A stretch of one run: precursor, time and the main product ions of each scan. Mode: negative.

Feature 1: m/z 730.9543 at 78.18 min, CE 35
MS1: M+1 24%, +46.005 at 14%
245.1913	25
381.2076	34
383.8914	42
465.2491	68
469.1636	71
481.1434	100
518.9939	58
530.9370	71
577.0139	82
618.9932	55
662.8737	45
667.3476	75
684.7147	25
686.5386	33
687.7252	53
710.8037	51
713.3416	51
721.9070	69

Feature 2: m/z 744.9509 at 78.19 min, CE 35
255.3090	8
277.1749	6
278.2216	2
279.2009	15
415.2322	2
484.1770	3
490.2901	2
507.3101	70
508.3418	100
509.4317	2
680.9380	71
697.9888	4
704.9456	2
725.0222	3

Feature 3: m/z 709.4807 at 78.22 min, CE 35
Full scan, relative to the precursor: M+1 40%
277.0158	2
279.2549	100
280.1979	58
281.2566	4
429.3322	2
447.2950	13
448.3513	6
647.7525	4
663.8484	4
691.9114	2
692.5395	4
695.5058	4

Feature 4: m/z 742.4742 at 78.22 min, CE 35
277.1931	14
278.1394	5
343.2120	2
412.3525	7
487.1730	2
505.3124	100
506.4373	73
631.1326	4
674.1217	2
683.0864	2
698.1541	3
723.4987	3
724.5794	2
734.7502	3

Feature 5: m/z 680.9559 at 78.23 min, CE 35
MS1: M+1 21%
207.9123	37
219.0832	70
268.8974	47
280.9652	77
302.0050	54
331.1028	100
381.1921	37
431.1562	58
481.1824	46
525.7493	52
531.3154	42
577.0102	67
580.7142	30
606.5087	51
634.2786	45
641.1423	32
644.5258	63
660.8687	56

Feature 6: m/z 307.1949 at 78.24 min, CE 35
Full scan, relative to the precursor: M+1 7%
96.9448	100
178.8867	5
194.8790	6
200.8444	4
221.1897	2
221.8034	6
239.2491	5
249.8053	4
262.7609	7
264.3297	4
265.2864	5
271.1080	3
277.0661	3
286.9643	3
289.0522	47
291.2079	4
291.8707	5

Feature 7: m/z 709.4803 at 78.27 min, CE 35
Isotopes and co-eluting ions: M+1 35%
279.2141	100
280.3376	33
409.8425	2
447.1169	10
448.5231	2
605.7191	3
663.9550	6
692.2537	5

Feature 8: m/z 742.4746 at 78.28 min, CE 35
277.1802	7
278.1877	9
412.2598	8
505.2260	100
506.3904	69
545.5844	2
674.1788	6
682.5908	2
695.9289	3
697.7674	3
698.8121	3
705.9756	4

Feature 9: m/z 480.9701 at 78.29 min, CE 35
153.0894	22
169.0229	14
219.1874	22
244.9779	15
280.9372	10
331.1351	49
377.1412	21
385.1492	10
412.2521	16
419.4577	17
421.2152	50
435.7337	11
437.2635	49
445.1949	19
447.3971	9
462.7937	100
463.8055	31
465.3199	14

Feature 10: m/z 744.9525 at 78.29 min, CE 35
253.1743	3
254.1849	3
255.2346	11
278.3420	8
279.3069	20
280.3049	7
413.1706	3
416.2725	3
507.2479	69
508.3223	100
509.3236	5
680.9774	66
698.8113	3
700.8267	2
725.1273	5
726.5032	4

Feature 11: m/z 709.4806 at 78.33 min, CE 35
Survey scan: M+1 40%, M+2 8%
279.2365	100
280.2088	51
281.1830	2
414.2889	3
429.3060	4
447.0714	7
448.3450	9
606.1187	4
625.8646	2
648.9354	2
666.4235	3
667.5650	3
674.4224	6
689.7159	3
691.1878	3
691.9360	2

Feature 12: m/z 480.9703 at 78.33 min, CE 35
169.0514	26
242.9276	12
245.2780	24
256.1862	13
280.9789	100
331.1547	59
351.3006	13
398.0994	23
413.1439	31
416.9673	16
421.3674	14
424.2547	20
437.3984	62
444.1804	30
453.1866	15
462.2979	37
462.9356	17
463.6972	43

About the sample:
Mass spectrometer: LTQ-FT (Thermo Fisher Scientific)
Run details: blank or medium control
Data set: LC-MS analysis of parsley
